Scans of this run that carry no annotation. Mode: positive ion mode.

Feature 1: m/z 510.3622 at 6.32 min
104.107 68
105.112 10
113.077 12
125.002 10
166.065 10
184.075 100
185.074 11
245.071 8
269.153 10
327.282 9
337.214 10
339.291 13
478.337 16
506.368 23
507.327 17
507.370 8
508.337 10
510.359 9

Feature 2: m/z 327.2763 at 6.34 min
61.011 6
77.007 100
78.005 5
81.071 7
95.017 10
95.086 5
97.048 5
101.042 6
104.983 6
114.956 6
119.000 12
121.015 58
122.995 5
137.010 48
138.987 5
153.004 27
155.020 12
171.016 9

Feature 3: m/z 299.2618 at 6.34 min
67.056 9
69.070 5
79.055 5
81.071 16
91.055 5
93.072 7
95.050 100
95.088 17
96.053 6
107.087 7
109.066 4
109.102 9
121.101 6
123.116 4
221.190 5

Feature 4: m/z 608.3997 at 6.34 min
184.075 100
305.247 18
306.252 4
307.214 5
307.258 5
319.227 5
321.243 36
322.245 7
323.253 8
506.363 4

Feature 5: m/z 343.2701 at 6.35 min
69.071 7
71.051 8
73.047 7
77.007 100
79.003 7
81.071 13
95.087 21
109.101 10
114.952 10
121.016 9
134.979 7
137.007 11
147.088 6
153.004 10
169.106 7
173.065 7
176.939 10
189.046 9

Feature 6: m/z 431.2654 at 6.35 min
179.003 20
179.119 9
180.979 11
184.074 24
193.017 13
194.999 11
229.005 10
269.152 100
270.156 13
271.153 13
339.231 58
340.238 13
345.158 10
363.173 10
381.181 13
413.249 12
415.232 9
431.266 19

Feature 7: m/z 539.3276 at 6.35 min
81.071 7
104.109 6
121.069 6
137.011 11
153.006 8
184.072 19
223.121 6
245.071 6
289.197 7
417.211 8
477.310 6
478.338 10
506.368 7
521.382 6
521.468 6
523.326 6
537.353 13
539.321 100

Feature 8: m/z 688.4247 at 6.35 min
89.061 9
117.091 6
124.084 5
133.087 11
184.075 100
185.082 5
319.224 14
355.218 5
367.268 6
381.193 6
389.271 6
391.281 10
478.332 5
483.370 5
505.355 7
506.363 6
629.346 14
688.419 9

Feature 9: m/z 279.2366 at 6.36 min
67.055 21
79.055 36
81.071 38
85.029 40
93.070 13
95.050 100
95.088 34
105.070 25
107.086 21
109.066 18
109.104 11
121.028 15
123.081 29
124.053 24
137.061 21
137.097 14
149.025 42
279.234 51

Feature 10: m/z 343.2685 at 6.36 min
67.055 15
77.007 100
79.003 30
83.086 11
85.066 11
91.022 8
95.017 14
95.086 9
114.953 18
116.974 9
121.014 15
132.966 12
143.052 11
161.109 9
174.955 8
192.970 11
261.167 8
341.270 10

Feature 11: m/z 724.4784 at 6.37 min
89.061 8
117.094 5
133.087 9
146.095 4
184.075 100
185.079 5
367.263 6
381.245 14
688.459 7
721.474 4
722.422 6
722.465 11
724.469 5

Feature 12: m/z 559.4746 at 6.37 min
121.016 10
184.076 9
205.108 8
277.216 78
278.218 15
303.235 16
305.205 7
305.247 100
306.250 20
307.220 10
307.259 18
319.227 46
320.229 7
321.241 15
329.197 7
478.332 10
506.358 10
557.327 11

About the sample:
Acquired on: maXis
Run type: blank
Project: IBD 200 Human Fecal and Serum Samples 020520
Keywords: human, fecal, IBD
